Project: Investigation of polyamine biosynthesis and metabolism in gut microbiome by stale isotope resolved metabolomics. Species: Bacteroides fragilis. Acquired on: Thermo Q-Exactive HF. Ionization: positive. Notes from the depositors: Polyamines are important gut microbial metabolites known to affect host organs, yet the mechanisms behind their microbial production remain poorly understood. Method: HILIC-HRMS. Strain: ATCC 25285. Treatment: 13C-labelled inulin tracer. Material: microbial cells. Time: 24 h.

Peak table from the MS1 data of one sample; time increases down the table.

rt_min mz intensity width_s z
3.97 306.1454 5.5e5 9 -
3.97 102.0918 5.5e5 5 -
3.97 441.3324 4.9e5 11 -
3.97 83.0610 4.5e5 5 -
3.97 117.1025 4.2e5 4 -
3.97 221.0956 4.2e5 2 -
3.97 169.0972 4.1e5 8 -
3.97 127.0868 3.9e5 4 -
3.97 330.2027 3.8e5 7 -
3.97 281.1607 3.8e5 5 -
3.97 442.2663 3.5e5 6 -
3.97 230.0847 3.5e5 5 -
3.97 383.2289 3.2e5 4 -
3.97 416.2507 3.2e5 4 -
3.97 227.1391 3.2e5 6 -
3.97 114.0553 3.1e5 7 -
3.97 125.0712 3.1e5 6 -
3.97 267.1454 3.0e5 7 -
3.97 137.1074 2.8e5 4 -
3.97 314.1711 2.7e5 12 -
3.97 281.1496 2.7e5 6 -
3.97 296.1352 2.6e5 4 -
3.97 231.1341 2.3e5 12 -
3.97 284.1606 2.1e5 11 -
3.98 440.2503 9.8e5 7 -
3.98 282.1198 7.4e5 8 -
3.98 218.0847 6.2e5 8 -
3.98 261.1234 5.5e5 7 -
3.98 168.1134 5.4e5 4 -
3.98 188.1282 5.0e5 7 -
3.98 255.0652 3.7e5 5 -
3.98 136.0758 2.6e5 5 -
3.98 195.1129 2.6e5 4 -
3.98 635.3401 2.2e5 7 -
3.99 199.1079 2.0e6 6 1
3.99 539.3188 1.2e6 7 1
3.99 123.0556 9.4e5 5 -
3.99 176.0377 6.4e5 8 -
3.99 387.2238 6.0e5 7 -
3.99 576.3504 5.1e5 7 -
3.99 375.2236 4.7e5 5 -
3.99 282.1340 4.6e5 6 -
3.99 261.0905 4.3e5 8 -
3.99 211.1078 4.2e5 10 -
3.99 465.2343 4.0e5 7 -
3.99 164.0820 3.9e5 4 -
3.99 404.2161 3.7e5 11 -
3.99 181.0972 3.7e5 6 -
3.99 267.1340 3.5e5 7 -
3.99 70.0664 3.3e5 5 -
3.99 540.2783 3.2e5 7 -
3.99 154.0975 3.2e5 8 -
3.99 470.2615 3.2e5 7 -
3.99 140.0819 3.1e5 7 -
3.99 170.1178 3.0e5 10 -
3.99 706.3226 3.0e5 4 -
3.99 437.2155 2.9e5 5 -
3.99 143.0817 2.4e5 12 -
3.99 389.2397 2.4e5 6 -
3.99 426.2351 2.4e5 3 -
3.99 587.2846 2.2e5 4 -
3.99 457.2655 2.1e5 4 -
4.00 276.1345 2.5e6 6 1
4.00 229.1185 2.3e6 10 -
4.00 326.1823 2.1e6 7 1
4.00 304.1327 2.1e6 7 1
4.00 269.1609 2.0e6 7 1
4.00 290.1712 1.9e6 7 1
4.00 414.2348 1.9e6 6 1
4.00 185.0923 1.9e6 9 -
4.00 223.1078 1.8e6 7 1
4.00 228.1345 1.7e6 6 1
4.00 333.1558 1.5e6 8 1
4.00 421.2082 1.5e6 6 1
4.00 444.2453 1.5e6 7 1
4.00 242.1137 1.4e6 9 -
4.00 252.1093 1.4e6 9 -
4.00 451.2187 1.4e6 7 1
4.00 276.1555 1.3e6 10 -
4.00 155.0816 1.3e6 8 -
4.00 357.2132 1.3e6 7 -
4.00 243.1341 1.3e6 8 1
4.00 285.1347 1.3e6 6 -
4.00 214.1187 1.2e6 8 -
4.00 226.1188 1.2e6 8 -
4.00 166.0929 1.2e6 7 -
4.00 347.1924 1.2e6 9 -
4.00 195.0766 1.1e6 6 -
4.00 166.0774 1.1e6 4 -
4.00 471.2569 1.1e6 5 1
4.00 316.1868 1.1e6 5 -
4.00 400.2192 1.1e6 8 -
4.00 242.1501 1.0e6 7 -
4.00 286.1397 9.7e5 9 -
4.00 497.2720 9.4e5 7 1
4.00 253.1187 9.3e5 8 -
4.00 373.2081 9.1e5 7 -
4.00 361.2077 8.9e5 7 -
4.00 302.1501 8.7e5 6 1
4.00 320.1817 8.2e5 8 -
